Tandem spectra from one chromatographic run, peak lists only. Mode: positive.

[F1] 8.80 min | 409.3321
++++, above 50% of base peak: m/z 409.330
++, 5-20%: m/z 109.102,195.129,228.178,256.973,286.148,295.248,326.180,364.321,366.148

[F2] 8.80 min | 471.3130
++++, above 50% of base peak: m/z 471.309
++, 5-20%: m/z 148.174,174.986,218.192,265.953,270.249,277.146,337.112,363.213,433.314

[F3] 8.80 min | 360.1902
++++, above 50% of base peak: m/z 163.075
+++, 20-50%: m/z 105.034
++, 5-20%: m/z 164.077

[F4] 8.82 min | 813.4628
++++, above 50% of base peak: m/z 365.133
+++, 20-50%: m/z 366.139,471.309
++, 5-20%: m/z 472.311
+, below 5%: m/z 243.089,473.311

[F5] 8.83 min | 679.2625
++++, above 50% of base peak: m/z 337.105,365.135
+++, 20-50%: m/z 366.138
++, 5-20%: m/z 327.073,338.108,383.144,439.201,663.451,664.449
+, below 5%: m/z 261.124

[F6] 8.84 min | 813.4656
++++, above 50% of base peak: m/z 365.136
+++, 20-50%: m/z 366.137,471.308,472.308
++, 5-20%: m/z 112.083,145.122,289.234,367.146,472.389,801.630

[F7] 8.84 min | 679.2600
++++, above 50% of base peak: m/z 337.105,365.136
+++, 20-50%: m/z 338.104
++, 5-20%: m/z 328.258,366.138,367.144,439.209,607.386,663.455,664.452

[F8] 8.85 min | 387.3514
++++, above 50% of base peak: m/z 269.247
++, 5-20%: m/z 146.923,163.072,184.108,247.087,270.254,326.029,341.172,385.252,385.284

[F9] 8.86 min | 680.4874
++++, above 50% of base peak: m/z 337.104,365.135
+++, 20-50%: m/z 338.108,366.141,663.455
++, 5-20%: m/z 327.080,383.137,439.199,440.206,607.395

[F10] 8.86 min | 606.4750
++++, above 50% of base peak: m/z 606.468
+++, 20-50%: m/z 298.744,597.956
++, 5-20%: m/z 115.112,116.118,117.093,328.262,337.103,598.451,600.930

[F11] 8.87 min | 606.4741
++++, above 50% of base peak: m/z 606.466
++, 5-20%: m/z 115.114,117.092,173.152,177.149,356.784,580.889,597.949,598.447,600.935

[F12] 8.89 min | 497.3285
++++, above 50% of base peak: m/z 497.323
++, 5-20%: m/z 175.020,227.128,367.332,385.345
+, below 5%: m/z 228.199,254.208,283.099,452.364,479.389

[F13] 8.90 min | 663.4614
++++, above 50% of base peak: m/z 327.077,383.138
+++, 20-50%: m/z 251.048,328.084,439.198,495.267,551.316,607.391,622.391,661.427

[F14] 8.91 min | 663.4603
++++, above 50% of base peak: m/z 383.138,663.453
+++, 20-50%: m/z 251.047,327.077,328.081,384.142,439.201,607.388,608.382
++, 5-20%: m/z 440.207

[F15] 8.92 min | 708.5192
++++, above 50% of base peak: m/z 365.134
+++, 20-50%: m/z 366.139,439.205,708.512
++, 5-20%: m/z 327.080,367.146,383.147,495.269,663.456,664.453

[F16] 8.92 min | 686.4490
++++, above 50% of base peak: m/z 98.105,232.042,305.204,440.203,441.208,518.301,609.387,665.455,666.466,667.464

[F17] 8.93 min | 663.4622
++++, above 50% of base peak: m/z 327.077,383.140,663.454
+++, 20-50%: m/z 439.203,440.209,607.391
++, 5-20%: m/z 307.104,384.141,495.267,608.388

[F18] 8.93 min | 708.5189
++++, above 50% of base peak: m/z 365.135
+++, 20-50%: m/z 366.137,383.138,439.204,663.450,664.457,708.508
++, 5-20%: m/z 440.202,495.264,496.267

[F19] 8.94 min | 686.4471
++++, above 50% of base peak: m/z 686.438
+++, 20-50%: m/z 665.460
++, 5-20%: m/z 181.123,206.150,329.142,384.140,416.270,600.451,611.410,666.462

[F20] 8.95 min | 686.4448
++++, above 50% of base peak: m/z 686.435
++, 5-20%: m/z 205.164,328.097,345.202,365.133,384.135,498.303,666.453,667.465,679.581

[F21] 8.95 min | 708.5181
++++, above 50% of base peak: m/z 365.134
+++, 20-50%: m/z 383.140,439.203,663.455,664.460
++, 5-20%: m/z 327.082,366.139,440.206,495.264,496.271

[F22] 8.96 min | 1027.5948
++++, above 50% of base peak: m/z 365.136
++, 5-20%: m/z 366.135,367.141,664.456,685.436,686.442

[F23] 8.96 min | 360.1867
++++, above 50% of base peak: m/z 163.075
+++, 20-50%: m/z 105.034
++, 5-20%: m/z 164.081

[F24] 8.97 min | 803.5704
++++, above 50% of base peak: m/z 141.113
+++, 20-50%: m/z 112.085,803.559
++, 5-20%: m/z 340.934,365.135,495.265,496.272,551.326,733.507,734.494

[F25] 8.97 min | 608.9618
++++, above 50% of base peak: m/z 606.467,606.969
+++, 20-50%: m/z 173.154,233.176,298.744,597.951,598.458,599.461,600.434,601.967

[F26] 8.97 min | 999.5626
++++, above 50% of base peak: m/z 337.105
+++, 20-50%: m/z 338.105,685.432
++, 5-20%: m/z 333.200,337.163,339.112,385.235,606.698,686.425,762.806

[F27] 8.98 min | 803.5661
++++, above 50% of base peak: m/z 141.113
+++, 20-50%: m/z 734.513,803.556
++, 5-20%: m/z 112.086,365.142,383.141,485.324,495.265,551.331,733.504

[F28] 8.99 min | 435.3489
++++, above 50% of base peak: m/z 435.344
++, 5-20%: m/z 129.991,140.980,179.007,192.945,252.868,269.251,365.150,418.374,432.242

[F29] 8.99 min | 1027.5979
++++, above 50% of base peak: m/z 365.135
+++, 20-50%: m/z 366.138,686.439
++, 5-20%: m/z 250.915,435.340,496.264,497.267,685.435,687.445,815.915

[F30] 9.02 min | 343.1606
++++, above 50% of base peak: m/z 163.075
++, 5-20%: m/z 105.034,164.080

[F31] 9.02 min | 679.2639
++++, above 50% of base peak: m/z 337.104,365.135,663.453
+++, 20-50%: m/z 327.078,366.140,383.140,439.202,664.456
++, 5-20%: m/z 495.266,665.461

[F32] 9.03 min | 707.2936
++++, above 50% of base peak: m/z 365.136
+++, 20-50%: m/z 366.139
++, 5-20%: m/z 251.050,327.081,383.139,439.204,495.269,663.453,664.457
+, below 5%: m/z 665.466

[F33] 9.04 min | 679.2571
++++, above 50% of base peak: m/z 365.135
+++, 20-50%: m/z 337.103,439.202,663.453,664.459
++, 5-20%: m/z 327.077,338.110,366.137,383.140,495.265

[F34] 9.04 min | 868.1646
++++, above 50% of base peak: m/z 868.158
+++, 20-50%: m/z 173.154,175.126
++, 5-20%: m/z 115.110,117.092,231.193,309.139,337.098,366.132,864.727

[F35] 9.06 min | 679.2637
++++, above 50% of base peak: m/z 337.105,365.135
+++, 20-50%: m/z 663.453
++, 5-20%: m/z 338.107,366.140,383.143,439.206,607.385,664.456,665.452

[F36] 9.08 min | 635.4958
++++, above 50% of base peak: m/z 635.487
++, 5-20%: m/z 173.154,231.194,365.150,626.969,627.474,627.972,629.470,629.948,633.047

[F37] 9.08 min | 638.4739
++++, above 50% of base peak: m/z 635.488,635.987,638.468
+++, 20-50%: m/z 627.481,636.490
++, 5-20%: m/z 173.156,233.181,237.144,626.981,629.465

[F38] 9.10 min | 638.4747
++++, above 50% of base peak: m/z 638.468
+++, 20-50%: m/z 635.491,635.991
++, 5-20%: m/z 115.112,241.200,626.979,627.481,627.971,629.453,636.491

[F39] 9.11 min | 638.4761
++++, above 50% of base peak: m/z 635.485,635.989,638.467
+++, 20-50%: m/z 636.491
++, 5-20%: m/z 115.111,117.090,173.155,626.970,627.475,627.976

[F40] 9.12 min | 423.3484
++++, above 50% of base peak: m/z 423.343
++, 5-20%: m/z 253.219,283.256,337.103
+, below 5%: m/z 123.942,171.146,172.140,308.918,338.105,421.314

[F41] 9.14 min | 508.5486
++++, above 50% of base peak: m/z 508.545
+++, 20-50%: m/z 284.291,309.282
++, 5-20%: m/z 221.109,256.260,283.175,337.107,340.211,423.348,465.368

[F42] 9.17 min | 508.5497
++++, above 50% of base peak: m/z 508.545
++, 5-20%: m/z 163.076,243.164,256.263,269.252,276.157,283.173,284.294,309.275,365.132

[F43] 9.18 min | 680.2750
++++, above 50% of base peak: m/z 337.104,365.135
+++, 20-50%: m/z 366.138
++, 5-20%: m/z 327.079,338.108,663.451
+, below 5%: m/z 277.924,367.143,664.447

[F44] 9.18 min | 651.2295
++++, above 50% of base peak: m/z 337.106
++, 5-20%: m/z 133.093,156.953,175.133,244.217,323.297,324.301,338.107,339.112,495.329

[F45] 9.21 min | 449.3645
++++, above 50% of base peak: m/z 449.359
+++, 20-50%: m/z 365.136
++, 5-20%: m/z 107.966,195.130,243.940,277.934,365.173,405.362,433.204,433.347

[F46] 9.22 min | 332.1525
++++, above 50% of base peak: m/z 149.059
+++, 20-50%: m/z 105.033,150.065
++, 5-20%: m/z 106.035,129.987,132.074,162.905,233.152,264.108,287.098

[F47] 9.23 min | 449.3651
++++, above 50% of base peak: m/z 365.133,407.333
+++, 20-50%: m/z 145.125,195.118,238.910,239.157,274.154,293.875,311.966,434.194

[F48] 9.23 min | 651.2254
++++, above 50% of base peak: m/z 337.103
++, 5-20%: m/z 112.083,256.967,309.191,332.948,338.107,339.108,365.131,371.229,405.272

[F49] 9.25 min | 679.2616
++++, above 50% of base peak: m/z 337.105,365.135
+++, 20-50%: m/z 338.106,366.139
++, 5-20%: m/z 367.141
+, below 5%: m/z 269.261,296.903,339.106,383.144,663.445

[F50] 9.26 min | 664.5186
++++, above 50% of base peak: m/z 107.972,115.964,269.242,301.208,353.062,655.994,658.469,661.196,662.156,662.493

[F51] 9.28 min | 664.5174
++++, above 50% of base peak: m/z 117.087,173.150,505.338,655.993,656.501,662.598
+++, 20-50%: m/z 108.090,174.154,356.787,662.972

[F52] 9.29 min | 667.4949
++++, above 50% of base peak: m/z 664.507,667.486
+++, 20-50%: m/z 173.155,665.009,665.509
++, 5-20%: m/z 115.111,365.133,656.007,658.462,658.981

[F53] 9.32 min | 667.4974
++++, above 50% of base peak: m/z 664.510,665.009,667.490
+++, 20-50%: m/z 665.509
++, 5-20%: m/z 115.112,173.154,231.191,655.993,656.495,658.969

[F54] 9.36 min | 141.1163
++++, above 50% of base peak: m/z 141.114
+++, 20-50%: m/z 112.088
+, below 5%: m/z 98.074,113.088,115.964,116.978,125.974

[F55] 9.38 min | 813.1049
++++, above 50% of base peak: m/z 809.610,810.113
+++, 20-50%: m/z 115.111,173.156,810.622,811.117
++, 5-20%: m/z 231.197,269.708,283.259,365.135

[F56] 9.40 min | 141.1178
++++, above 50% of base peak: m/z 112.087
++, 5-20%: m/z 98.069,99.078,113.089,115.968,124.967,126.967,127.925,134.095

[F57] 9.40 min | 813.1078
++++, above 50% of base peak: m/z 809.618,810.117,810.618
+++, 20-50%: m/z 365.134,809.693
++, 5-20%: m/z 115.112,117.090,173.154,371.230,811.122

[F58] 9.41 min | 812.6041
++++, above 50% of base peak: m/z 809.615,810.114,810.613,812.595
+++, 20-50%: m/z 283.264,365.133
++, 5-20%: m/z 115.113,173.152,231.198,809.684

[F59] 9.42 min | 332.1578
++++, above 50% of base peak: m/z 149.060
+++, 20-50%: m/z 105.034
++, 5-20%: m/z 150.063,265.146
+, below 5%: m/z 184.891,218.877,296.209

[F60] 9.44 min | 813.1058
++++, above 50% of base peak: m/z 809.608,810.115,810.607
+++, 20-50%: m/z 173.154,809.685,810.665,811.116,813.098
++, 5-20%: m/z 231.192,284.267

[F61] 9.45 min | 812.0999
++++, above 50% of base peak: m/z 809.613,810.112,812.094
+++, 20-50%: m/z 283.263
++, 5-20%: m/z 173.150,231.192,284.268,289.240,808.690,809.944

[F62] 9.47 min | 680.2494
++++, above 50% of base peak: m/z 365.136
+++, 20-50%: m/z 337.104,366.138
++, 5-20%: m/z 233.186,338.104,367.137
+, below 5%: m/z 251.054,663.453

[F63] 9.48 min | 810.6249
++++, above 50% of base peak: m/z 810.616
+++, 20-50%: m/z 115.112,117.090,173.154,175.136,233.170,283.263,365.136,808.686
++, 5-20%: m/z 231.194

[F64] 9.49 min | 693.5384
++++, above 50% of base peak: m/z 693.531
++, 5-20%: m/z 115.113,173.150,233.173,255.233,272.189,291.718,337.095,365.135,685.527

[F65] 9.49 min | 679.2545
++++, above 50% of base peak: m/z 365.136
+++, 20-50%: m/z 337.104,366.139
++, 5-20%: m/z 338.110
+, below 5%: m/z 231.198,233.164,283.260,367.138,664.468

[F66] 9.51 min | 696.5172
++++, above 50% of base peak: m/z 693.530,694.034,694.536,696.508
+++, 20-50%: m/z 173.156
++, 5-20%: m/z 269.711,289.234,685.024,685.517,687.994

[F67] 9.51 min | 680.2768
++++, above 50% of base peak: m/z 365.136
+++, 20-50%: m/z 337.103,366.138
++, 5-20%: m/z 338.107,367.137
+, below 5%: m/z 663.452

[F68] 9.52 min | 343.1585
++++, above 50% of base peak: m/z 163.075
+++, 20-50%: m/z 105.034
++, 5-20%: m/z 164.077,341.268
+, below 5%: m/z 106.039,118.970,165.079,190.047,294.984,341.154

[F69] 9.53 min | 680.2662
++++, above 50% of base peak: m/z 365.136
+++, 20-50%: m/z 337.105
++, 5-20%: m/z 338.108,366.139

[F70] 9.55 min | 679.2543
++++, above 50% of base peak: m/z 365.135
+++, 20-50%: m/z 337.106
++, 5-20%: m/z 338.104,366.139,367.137

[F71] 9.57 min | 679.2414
++++, above 50% of base peak: m/z 365.135
+++, 20-50%: m/z 337.105,366.138
++, 5-20%: m/z 173.164,338.110,367.142,663.447
+, below 5%: m/z 283.260

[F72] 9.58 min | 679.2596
++++, above 50% of base peak: m/z 337.104,365.136
+++, 20-50%: m/z 366.138
++, 5-20%: m/z 214.163,283.249,338.109,367.142,663.457
+, below 5%: m/z 173.152,269.715

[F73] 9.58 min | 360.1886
++++, above 50% of base peak: m/z 163.075
+++, 20-50%: m/z 105.033
++, 5-20%: m/z 164.079
+, below 5%: m/z 106.036

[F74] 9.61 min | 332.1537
++++, above 50% of base peak: m/z 149.059
+++, 20-50%: m/z 105.034
++, 5-20%: m/z 150.065,173.178,193.086,201.024,209.153,267.157,298.210

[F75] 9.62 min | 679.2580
++++, above 50% of base peak: m/z 337.104,365.135
+++, 20-50%: m/z 366.139
++, 5-20%: m/z 338.109

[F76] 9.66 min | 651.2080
++++, above 50% of base peak: m/z 337.105
+++, 20-50%: m/z 338.108
++, 5-20%: m/z 183.205,255.229,337.167,339.109,365.142,366.125,634.566,642.026

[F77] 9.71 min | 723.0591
++++, above 50% of base peak: m/z 723.052
+++, 20-50%: m/z 283.261,284.269,720.638,721.315
++, 5-20%: m/z 365.140,381.111,714.530,717.021,720.205

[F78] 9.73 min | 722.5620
++++, above 50% of base peak: m/z 283.266,720.633
+++, 20-50%: m/z 115.113,117.092,173.151,174.158,269.712,284.265,381.107,719.867

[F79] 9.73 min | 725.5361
++++, above 50% of base peak: m/z 722.555,725.534
+++, 20-50%: m/z 723.059,723.558
++, 5-20%: m/z 115.114,173.152,337.098,365.130,413.904,714.048

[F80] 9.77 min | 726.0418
++++, above 50% of base peak: m/z 722.552,723.049,723.549
+++, 20-50%: m/z 724.048,726.033
++, 5-20%: m/z 115.110,337.104,347.276,715.066,722.622

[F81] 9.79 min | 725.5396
++++, above 50% of base peak: m/z 722.555,723.051,723.554,725.530
+++, 20-50%: m/z 173.153
++, 5-20%: m/z 115.112,116.116,231.198,381.112,714.049

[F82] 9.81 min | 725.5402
++++, above 50% of base peak: m/z 722.547,723.054,725.531
+++, 20-50%: m/z 723.559
++, 5-20%: m/z 115.112,117.090,173.152,214.155,371.243,721.871

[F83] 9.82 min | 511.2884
++++, above 50% of base peak: m/z 142.938
++, 5-20%: m/z 102.093,116.077,145.109,179.182,297.857,305.906,375.044,495.413,511.283

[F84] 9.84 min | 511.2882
++++, above 50% of base peak: m/z 142.939
++, 5-20%: m/z 144.935,274.184,283.173
+, below 5%: m/z 141.110,302.058,369.348,382.324,392.746,508.305

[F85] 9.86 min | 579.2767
++++, above 50% of base peak: m/z 164.920
++, 5-20%: m/z 97.103,142.940,166.914,210.927,265.133,337.090,355.197,577.482,577.521

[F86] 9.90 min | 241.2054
++++, above 50% of base peak: m/z 241.203
++, 5-20%: m/z 91.056,105.038,112.018,118.959,137.091,174.899,186.886,197.912,203.030

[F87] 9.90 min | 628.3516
++++, above 50% of base peak: m/z 136.922,523.276,582.315
+++, 20-50%: m/z 154.933,172.942,213.967,524.286,541.286,583.312,600.325

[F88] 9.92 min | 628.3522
++++, above 50% of base peak: m/z 136.921,154.931,523.273,582.313
+++, 20-50%: m/z 177.946,505.263,541.287,546.292,564.308,583.317

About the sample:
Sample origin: Homo sapiens
Instrument: maXis
Preparation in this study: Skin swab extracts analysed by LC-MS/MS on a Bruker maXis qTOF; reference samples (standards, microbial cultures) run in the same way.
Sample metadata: material: skin swab
Title: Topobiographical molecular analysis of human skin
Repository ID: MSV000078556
